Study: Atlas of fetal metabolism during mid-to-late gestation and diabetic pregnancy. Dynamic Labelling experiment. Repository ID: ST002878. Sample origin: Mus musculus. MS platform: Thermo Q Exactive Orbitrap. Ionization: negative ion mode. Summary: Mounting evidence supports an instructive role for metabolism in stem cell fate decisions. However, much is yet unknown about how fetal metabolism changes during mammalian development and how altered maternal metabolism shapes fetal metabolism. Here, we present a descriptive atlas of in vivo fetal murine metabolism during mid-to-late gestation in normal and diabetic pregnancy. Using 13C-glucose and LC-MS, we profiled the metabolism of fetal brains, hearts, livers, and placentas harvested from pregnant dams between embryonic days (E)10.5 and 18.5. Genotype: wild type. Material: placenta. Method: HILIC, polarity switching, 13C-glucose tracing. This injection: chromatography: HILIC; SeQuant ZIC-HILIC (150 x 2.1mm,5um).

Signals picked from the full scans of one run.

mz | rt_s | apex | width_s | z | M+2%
385.032 | 742 | 1.3e4 | 16 | - | -
196.064 | 742 | 1.2e4 | 32 | - | -
242.175 | 742 | 1.0e4 | 36 | - | -
156.943 | 745 | 1.1e5 | 203 | - | -
209.008 | 745 | 6.4e4 | 13 | - | -
388.891 | 745 | 2.8e4 | 116 | - | -
311.901 | 745 | 1.4e4 | 119 | - | -
417.179 | 745 | 1.2e4 | 32 | - | -
168.057 | 749 | 1.3e4 | 259 | - | -
156.102 | 749 | 1.2e4 | 205 | - | -
200.950 | 749 | 1.0e4 | 26 | - | -
150.001 | 749 | 9.1e3 | 16 | - | -
208.934 | 752 | 1.7e5 | 49 | - | -
286.911 | 752 | 1.0e5 | 52 | - | -
210.931 | 752 | 7.7e4 | 52 | - | -
288.908 | 752 | 4.6e4 | 52 | - | -
337.897 | 752 | 2.8e4 | 99 | - | -
209.933 | 752 | 1.7e4 | 55 | - | -
268.901 | 752 | 1.7e4 | 59 | - | -
392.031 | 752 | 1.4e4 | 199 | - | -
194.914 | 752 | 1.1e4 | 26 | - | -
410.041 | 752 | 9.5e3 | 23 | - | -
240.050 | 755 | 1.9e5 | 13 | - | -
364.025 | 755 | 8.2e4 | 13 | - | -
310.901 | 755 | 6.4e4 | 126 | - | -
110.023 | 755 | 4.9e4 | 16 | - | -
364.888 | 755 | 1.5e4 | 39 | - | -
172.060 | 755 | 1.4e4 | 20 | - | -
270.888 | 755 | 1.2e4 | 62 | - | -
196.902 | 758 | 6.9e4 | 162 | - | -
350.859 | 758 | 4.6e4 | 152 | 1 | 25
274.880 | 758 | 3.2e4 | 162 | - | -
484.878 | 758 | 2.4e4 | 76 | - | -
305.215 | 758 | 1.5e4 | 252 | - | -
209.101 | 761 | 1.0e5 | 16 | - | -
280.902 | 761 | 8.9e4 | 239 | - | -
114.933 | 761 | 6.6e4 | 159 | - | -
192.074 | 761 | 4.1e4 | 16 | - | -
249.094 | 761 | 3.5e4 | 16 | - | -
170.092 | 761 | 2.6e4 | 20 | - | -
408.900 | 761 | 2.3e4 | 133 | - | -
315.065 | 761 | 2.0e4 | 13 | - | -
299.004 | 761 | 2.0e4 | 16 | - | -
225.076 | 761 | 1.6e4 | 26 | - | -
252.944 | 761 | 1.3e4 | 146 | - | -
116.923 | 761 | 1.1e4 | 95 | - | -
412.861 | 765 | 1.5e4 | 199 | - | -
139.974 | 765 | 1.4e4 | 252 | - | -
118.931 | 765 | 1.3e4 | 99 | - | -
109.028 | 765 | 1.2e4 | 262 | - | -
259.920 | 768 | 3.3e4 | 243 | - | -
294.887 | 768 | 2.0e4 | 99 | - | -
281.902 | 768 | 1.7e4 | 233 | - | -
167.053 | 768 | 1.6e4 | 285 | - | -
238.900 | 768 | 1.2e4 | 117 | - | -
224.082 | 768 | 1.1e4 | 172 | - | -
218.910 | 768 | 1.1e4 | 66 | - | -
329.895 | 768 | 1.0e4 | 74 | - | -
387.997 | 768 | 1.0e4 | 100 | - | -
242.175 | 768 | 9.8e3 | 26 | - | -
221.081 | 768 | 9.6e3 | 52 | - | -
292.891 | 771 | 1.5e5 | 119 | - | -
134.972 | 771 | 7.5e4 | 166 | - | -
276.931 | 771 | 7.2e4 | 229 | - | -
358.879 | 771 | 5.9e4 | 140 | 1 | -
250.036 | 771 | 1.6e4 | 246 | - | -
357.883 | 771 | 1.6e4 | 133 | - | -
154.940 | 771 | 1.3e4 | 150 | - | -
347.987 | 771 | 1.2e4 | 124 | - | -
214.938 | 771 | 1.1e4 | 83 | - | -
221.117 | 771 | 9.9e3 | 114 | - | -
145.982 | 771 | 9.2e3 | 50 | - | -
408.836 | 771 | 9.1e3 | 26 | - | -
174.961 | 775 | 3.5e4 | 199 | - | -
293.890 | 775 | 2.9e4 | 123 | - | -
279.906 | 775 | 2.4e4 | 233 | - | -
319.898 | 775 | 2.0e4 | 163 | - | -
172.949 | 775 | 1.7e4 | 62 | - | -
178.902 | 775 | 1.5e4 | 146 | - | -
100.039 | 775 | 9.5e3 | 110 | - | -
214.925 | 775 | 8.7e3 | 74 | - | -
380.861 | 778 | 3.4e4 | 149 | - | -
310.914 | 778 | 3.0e4 | 169 | - | -
166.046 | 778 | 1.7e4 | 141 | - | -
136.942 | 778 | 1.7e4 | 196 | - | -
258.903 | 778 | 1.6e4 | 153 | - | -
236.921 | 778 | 1.6e4 | 146 | - | -
240.889 | 778 | 1.4e4 | 143 | - | -
164.034 | 778 | 1.2e4 | 222 | - | -
229.071 | 778 | 1.1e4 | 84 | - | -
183.101 | 778 | 1.0e4 | 124 | - | -
153.091 | 778 | 9.7e3 | 74 | - | -
174.953 | 781 | 1.6e5 | 206 | - | -
377.141 | 781 | 2.4e4 | 216 | - | -
176.928 | 781 | 2.1e4 | 226 | - | -
398.872 | 781 | 2.0e4 | 130 | - | -
184.937 | 781 | 1.8e4 | 213 | - | -
140.985 | 781 | 1.5e4 | 209 | - | -
110.939 | 781 | 1.4e4 | 76 | - | -
507.961 | 781 | 1.3e4 | 107 | - | -
491.989 | 781 | 1.2e4 | 133 | - | -
264.160 | 781 | 9.4e3 | 67 | - | -
181.061 | 781 | 9.3e3 | 61 | - | -
206.046 | 785 | 1.2e5 | 242 | - | -
394.859 | 785 | 1.2e4 | 33 | - | -
430.872 | 785 | 1.1e4 | 90 | - | -
196.975 | 788 | 4.7e4 | 13 | - | -
452.800 | 788 | 1.3e4 | 114 | - | -
383.982 | 788 | 1.1e4 | 91 | - | -
195.938 | 788 | 1.1e4 | 107 | - | -
416.832 | 788 | 1.0e4 | 33 | - | -
366.034 | 788 | 9.1e3 | 50 | - | -
117.054 | 788 | 8.6e3 | 33 | - | -
234.932 | 791 | 3.0e4 | 130 | - | -
330.921 | 791 | 2.6e4 | 149 | - | -
355.097 | 791 | 2.6e4 | 206 | - | -
297.916 | 791 | 2.2e4 | 233 | - | -
458.838 | 791 | 1.5e4 | 130 | - | -
432.897 | 791 | 1.2e4 | 139 | - | -
436.856 | 791 | 1.2e4 | 106 | - | -
144.065 | 791 | 9.4e3 | 98 | - | -
200.950 | 791 | 7.6e3 | 33 | - | -
406.901 | 794 | 2.2e5 | 182 | 1 | -
155.946 | 794 | 1.7e5 | 203 | 1 | -
194.939 | 794 | 9.9e4 | 213 | - | -
298.913 | 794 | 8.4e4 | 233 | - | -
392.862 | 794 | 7.3e4 | 130 | 1 | -
166.061 | 794 | 2.4e4 | 160 | - | -
510.875 | 794 | 2.0e4 | 189 | - | -
220.886 | 794 | 1.9e4 | 134 | - | -
94.982 | 794 | 1.8e4 | 110 | - | -
299.913 | 794 | 1.8e4 | 233 | - | -
172.964 | 794 | 1.6e4 | 78 | - | -
430.818 | 794 | 1.6e4 | 124 | - | -
154.952 | 794 | 1.4e4 | 100 | - | -
297.152 | 794 | 1.2e4 | 140 | - | -
95.984 | 794 | 1.0e4 | 120 | - | -
250.906 | 794 | 8.4e3 | 43 | - | -
126.002 | 798 | 2.0e4 | 44 | - | -
253.086 | 798 | 1.6e4 | 252 | - | -
152.001 | 798 | 1.5e4 | 186 | - | -
240.143 | 798 | 1.5e4 | 245 | - | -
141.002 | 798 | 1.2e4 | 87 | - | -
221.935 | 798 | 9.8e3 | 108 | - | -
211.133 | 798 | 7.8e3 | 27 | - | -
172.991 | 801 | 1.6e4 | 219 | - | -
182.930 | 801 | 1.2e4 | 130 | - | -
141.054 | 801 | 1.1e4 | 143 | - | -
536.784 | 801 | 9.6e3 | 26 | - | -
138.986 | 801 | 8.8e3 | 14 | - | -
215.046 | 804 | 8.4e4 | 249 | - | -
332.896 | 804 | 2.8e4 | 130 | - | -
254.906 | 804 | 1.8e4 | 139 | - | -
253.144 | 804 | 9.5e3 | 64 | - | -
175.953 | 804 | 9.3e3 | 68 | - | -
300.903 | 804 | 9.3e3 | 108 | - | -
119.034 | 804 | 8.4e3 | 57 | - | -
156.954 | 808 | 5.2e4 | 159 | - | -
172.928 | 808 | 1.7e4 | 146 | - | -
454.837 | 808 | 1.4e4 | 130 | - | -
243.087 | 808 | 1.1e4 | 45 | - | -
408.836 | 808 | 9.4e3 | 17 | - | -
306.004 | 808 | 8.9e3 | 74 | - | -
242.175 | 808 | 8.2e3 | 81 | - | -
329.924 | 811 | 4.3e4 | 153 | - | -
166.046 | 811 | 1.8e4 | 44 | - | -
354.903 | 811 | 1.2e4 | 104 | - | -
125.899 | 811 | 1.0e4 | 24 | - | -
588.852 | 811 | 9.0e3 | 37 | - | -
134.893 | 815 | 9.2e4 | 14 | - | -
105.935 | 815 | 5.0e4 | 21 | - | -
143.914 | 815 | 4.0e4 | 21 | - | -
177.902 | 815 | 1.8e4 | 73 | - | -
351.859 | 815 | 1.1e4 | 14 | - | -
231.041 | 815 | 8.4e3 | 98 | - | -
197.092 | 815 | 8.0e3 | 24 | - | -
139.075 | 815 | 7.8e3 | 34 | - | -
277.144 | 815 | 6.9e3 | 24 | - | -
370.851 | 818 | 1.6e4 | 127 | - | -
255.039 | 818 | 1.3e4 | 137 | - | -
250.947 | 822 | 1.8e5 | 159 | - | -
320.895 | 822 | 6.9e4 | 166 | 1 | -
313.930 | 822 | 3.3e4 | 101 | - | -
235.953 | 822 | 1.3e4 | 101 | - | -
432.855 | 822 | 1.1e4 | 74 | - | -
414.844 | 825 | 6.0e4 | 134 | 1 | -
210.931 | 825 | 4.8e4 | 58 | - | -
114.950 | 825 | 1.3e4 | 192 | - | -
498.830 | 825 | 1.3e4 | 114 | - | -
268.901 | 825 | 1.1e4 | 44 | - | -
394.859 | 825 | 1.0e4 | 31 | - | -
196.064 | 825 | 9.3e3 | 41 | - | -
108.044 | 825 | 8.6e3 | 34 | - | -
314.885 | 829 | 1.6e5 | 156 | - | -
330.859 | 829 | 2.0e4 | 133 | - | -
166.046 | 829 | 1.6e4 | 62 | - | -
417.179 | 829 | 1.5e4 | 58 | - | -
496.836 | 829 | 1.4e4 | 117 | - | -
547.954 | 829 | 1.4e4 | 111 | - | -
172.964 | 829 | 1.3e4 | 58 | - | -
154.952 | 829 | 1.1e4 | 34 | - | -
223.133 | 829 | 7.9e3 | 48 | - | -
96.976 | 832 | 8.7e4 | 1247 | - | -
296.875 | 832 | 2.2e4 | 223 | - | -
395.089 | 832 | 1.0e4 | 104 | - | -
447.995 | 832 | 9.5e3 | 98 | - | -
232.936 | 835 | 5.9e4 | 159 | - | -
374.852 | 835 | 1.4e4 | 120 | - | -
125.899 | 835 | 1.1e4 | 17 | - | -
116.078 | 835 | 9.7e3 | 101 | - | -
123.007 | 835 | 8.9e3 | 55 | - | -
327.984 | 839 | 2.2e4 | 162 | - | -
246.056 | 839 | 1.9e4 | 55 | - | -
255.918 | 839 | 1.4e4 | 124 | - | -
216.921 | 839 | 1.3e4 | 120 | - | -
328.168 | 839 | 1.2e4 | 54 | - | -
131.070 | 839 | 1.2e4 | 153 | - | -
222.926 | 839 | 1.1e4 | 114 | - | -
287.911 | 839 | 1.0e4 | 34 | - | -
134.893 | 842 | 8.3e4 | 14 | - | -
99.924 | 842 | 5.7e4 | 23 | - | -
145.061 | 842 | 5.0e4 | 14 | - | -
240.870 | 842 | 1.8e4 | 126 | - | -
274.879 | 842 | 1.6e4 | 37 | - | -
251.946 | 845 | 1.8e4 | 153 | - | -
122.032 | 845 | 1.1e4 | 211 | - | -
315.884 | 849 | 2.6e4 | 137 | - | -
125.899 | 849 | 1.4e4 | 30 | - | -
461.061 | 849 | 8.8e3 | 47 | - | -
172.969 | 852 | 7.4e4 | 212 | - | -
316.881 | 852 | 1.6e4 | 134 | - | -
352.841 | 852 | 1.3e4 | 114 | - | -
262.919 | 852 | 1.1e4 | 107 | - | -
536.784 | 852 | 9.6e3 | 44 | - | -
151.075 | 852 | 7.9e3 | 57 | - | -
154.958 | 856 | 1.3e5 | 199 | - | -
150.001 | 856 | 8.4e3 | 24 | - | -
213.149 | 856 | 8.4e3 | 54 | - | -
119.034 | 856 | 7.6e3 | 20 | - | -
336.867 | 859 | 8.2e4 | 130 | - | -
436.826 | 859 | 4.3e4 | 130 | 1 | -
420.854 | 859 | 3.0e4 | 137 | - | -
166.046 | 859 | 1.6e4 | 90 | - | -
569.936 | 859 | 1.1e4 | 20 | - | -
492.792 | 859 | 9.1e3 | 23 | - | -
211.133 | 859 | 8.5e3 | 34 | - | -
254.918 | 862 | 1.4e5 | 137 | - | -
354.877 | 862 | 6.6e4 | 121 | - | -
290.029 | 862 | 4.4e4 | 185 | - | -
272.018 | 862 | 2.7e4 | 153 | - | -
209.090 | 862 | 2.6e4 | 229 | - | -
260.879 | 862 | 1.3e4 | 107 | - | -
329.895 | 862 | 1.1e4 | 27 | - | -
476.818 | 865 | 2.9e4 | 74 | - | -
393.956 | 865 | 2.4e4 | 143 | - | -
520.809 | 865 | 1.8e4 | 61 | - | -
392.834 | 865 | 1.8e4 | 85 | - | -
236.124 | 865 | 1.7e4 | 268 | - | -
326.851 | 865 | 1.5e4 | 107 | - | -
256.914 | 865 | 1.5e4 | 134 | - | -
270.892 | 865 | 1.0e4 | 34 | - | -
163.039 | 865 | 8.6e3 | 36 | - | -
259.932 | 865 | 8.6e3 | 27 | - | -
114.957 | 865 | 7.7e3 | 30 | - | -
376.859 | 869 | 8.1e4 | 67 | 1 | -
276.900 | 869 | 3.1e4 | 84 | - | -
260.928 | 869 | 2.9e4 | 147 | - | -
337.866 | 869 | 1.6e4 | 111 | - | -
294.911 | 872 | 4.7e4 | 91 | - | -
321.011 | 872 | 4.4e4 | 133 | - | -
178.933 | 872 | 4.0e4 | 157 | - | -
360.887 | 872 | 3.4e4 | 104 | - | -
176.941 | 872 | 3.1e4 | 114 | - | -
460.846 | 872 | 2.3e4 | 47 | - | -
198.936 | 872 | 2.0e4 | 160 | - | -
274.924 | 872 | 1.4e4 | 127 | - | -
246.903 | 872 | 1.2e4 | 59 | - | -
206.910 | 872 | 1.2e4 | 127 | - | -
526.817 | 872 | 1.1e4 | 20 | - | -
280.882 | 872 | 1.0e4 | 54 | - | -
224.906 | 872 | 8.4e3 | 30 | - | -
340.867 | 872 | 7.5e3 | 23 | - | -
204.912 | 875 | 1.5e5 | 163 | - | -
312.010 | 875 | 1.2e5 | 150 | - | -
194.951 | 875 | 5.8e4 | 140 | - | -
224.915 | 875 | 5.8e4 | 163 | - | -
292.191 | 875 | 2.3e4 | 225 | - | -
416.852 | 875 | 1.9e4 | 30 | - | -
542.790 | 875 | 1.7e4 | 64 | - | -
498.799 | 875 | 1.6e4 | 40 | - | -
385.860 | 875 | 1.6e4 | 47 | - | -
499.920 | 875 | 1.6e4 | 50 | - | -
238.928 | 875 | 1.4e4 | 53 | - | -
323.874 | 875 | 1.1e4 | 19 | - | -
290.888 | 875 | 1.1e4 | 13 | - | -
187.933 | 875 | 9.6e3 | 47 | - | -
235.181 | 875 | 9.1e3 | 43 | - | -
316.893 | 879 | 3.7e4 | 56 | - | -
146.965 | 879 | 2.1e4 | 42 | - | -
282.911 | 879 | 1.9e4 | 56 | - | -
433.948 | 879 | 1.6e4 | 107 | - | -
426.858 | 879 | 1.4e4 | 43 | - | -
348.881 | 879 | 1.2e4 | 26 | - | -
442.832 | 879 | 1.2e4 | 67 | - | -
604.762 | 879 | 1.1e4 | 19 | - | -
384.857 | 879 | 1.0e4 | 19 | - | -
291.910 | 879 | 1.0e4 | 16 | - | -
163.060 | 879 | 7.6e3 | 17 | - | -
244.905 | 882 | 1.7e5 | 76 | - | -
377.982 | 882 | 1.0e5 | 79 | - | -
234.944 | 882 | 4.0e4 | 62 | - | -
482.823 | 882 | 3.7e4 | 46 | - | -
343.870 | 882 | 2.4e4 | 26 | - | -
363.866 | 882 | 2.0e4 | 23 | - | -
342.872 | 882 | 1.7e4 | 52 | - | -
362.877 | 882 | 1.3e4 | 30 | - | -
352.003 | 882 | 1.3e4 | 49 | - | -
605.883 | 882 | 1.3e4 | 43 | - | -
582.783 | 882 | 1.3e4 | 40 | - | -
184.108 | 882 | 1.2e4 | 169 | - | -
539.912 | 882 | 1.1e4 | 19 | - | -
310.877 | 885 | 1.6e5 | 66 | - | -
382.864 | 885 | 3.8e4 | 49 | - | -
304.900 | 885 | 3.7e4 | 56 | - | -
370.872 | 885 | 3.6e4 | 46 | - | -
264.908 | 885 | 3.1e4 | 69 | - | -
120.995 | 885 | 3.0e4 | 62 | - | -
253.905 | 885 | 2.9e4 | 66 | - | -
426.974 | 885 | 2.7e4 | 53 | - | -
361.003 | 885 | 2.6e4 | 69 | - | -
466.967 | 885 | 2.0e4 | 53 | - | -
355.878 | 885 | 2.0e4 | 42 | - | -
396.851 | 885 | 1.8e4 | 29 | - | -
235.133 | 885 | 1.6e4 | 258 | - | -
425.850 | 885 | 1.5e4 | 39 | - | -
220.918 | 885 | 1.4e4 | 76 | - | -
216.933 | 885 | 1.3e4 | 43 | - | -
302.898 | 885 | 1.2e4 | 20 | - | -
366.843 | 885 | 1.1e4 | 33 | - | -
645.876 | 885 | 1.1e4 | 20 | - | -
253.144 | 885 | 1.1e4 | 79 | - | -
153.091 | 885 | 8.7e3 | 46 | - | -
417.974 | 888 | 8.9e4 | 62 | - | -
483.946 | 888 | 6.6e4 | 59 | - | -
449.833 | 888 | 1.8e4 | 26 | - | -
493.810 | 888 | 1.6e4 | 33 | - | -
388.864 | 888 | 1.6e4 | 36 | - | -
469.829 | 888 | 1.4e4 | 19 | - | -
322.892 | 888 | 1.3e4 | 66 | - | -
432.814 | 888 | 1.1e4 | 42 | - | -
328.889 | 888 | 1.1e4 | 49 | - | -
434.854 | 892 | 6.5e4 | 49 | - | -
556.793 | 892 | 2.7e4 | 46 | - | -
300.916 | 892 | 2.3e4 | 52 | - | -
101.980 | 892 | 2.2e4 | 73 | - | -
534.812 | 892 | 2.1e4 | 46 | - | -
452.836 | 892 | 2.1e4 | 33 | - | -
485.822 | 892 | 1.6e4 | 29 | - | -
330.879 | 892 | 1.3e4 | 29 | - | -
512.831 | 892 | 1.2e4 | 23 | - | -
610.768 | 892 | 1.2e4 | 16 | - | -
504.803 | 892 | 1.1e4 | 20 | - | -
523.938 | 895 | 4.9e4 | 52 | - | -
629.902 | 895 | 4.4e4 | 49 | - | -
436.843 | 895 | 4.1e4 | 46 | - | -
448.836 | 895 | 2.8e4 | 46 | - | -
422.857 | 895 | 1.9e4 | 39 | - | -
532.938 | 895 | 1.4e4 | 46 | - | -
441.846 | 895 | 1.3e4 | 29 | - | -
513.806 | 895 | 1.2e4 | 36 | - | -
149.059 | 895 | 1.1e4 | 167 | - | -
335.882 | 895 | 1.1e4 | 26 | - | -
266.928 | 898 | 4.6e4 | 66 | - | -
293.898 | 898 | 4.5e4 | 62 | - | -
474.846 | 898 | 4.5e4 | 46 | - | -
450.829 | 898 | 1.8e4 | 46 | - | -
399.863 | 898 | 1.8e4 | 39 | - | -
228.943 | 898 | 1.4e4 | 20 | - | -
554.802 | 898 | 1.3e4 | 36 | - | -
366.887 | 898 | 1.3e4 | 36 | - | -
483.847 | 898 | 1.1e4 | 33 | - | -
325.893 | 898 | 1.0e4 | 39 | - | -
656.753 | 898 | 9.9e3 | 29 | - | -
350.869 | 902 | 1.6e5 | 52 | - | -
540.818 | 902 | 5.7e4 | 43 | - | -
240.949 | 902 | 3.1e4 | 69 | - | -
406.880 | 902 | 2.5e4 | 42 | - | -
472.832 | 902 | 2.5e4 | 33 | - | -
338.884 | 902 | 1.8e4 | 30 | - | -
690.758 | 902 | 1.7e4 | 23 | - | -
988.645 | 902 | 1.6e4 | 26 | - | -
94.982 | 902 | 1.6e4 | 117 | - | -
616.774 | 902 | 9.9e3 | 23 | - | -
599.775 | 902 | 9.7e3 | 26 | - | -
416.840 | 905 | 1.8e5 | 46 | 1 | -
589.910 | 905 | 5.8e4 | 49 | - | -
351.889 | 905 | 4.1e4 | 39 | - | -
391.866 | 905 | 2.4e4 | 39 | - | -
588.789 | 905 | 2.3e4 | 49 | - | -
340.908 | 905 | 2.0e4 | 39 | - | -
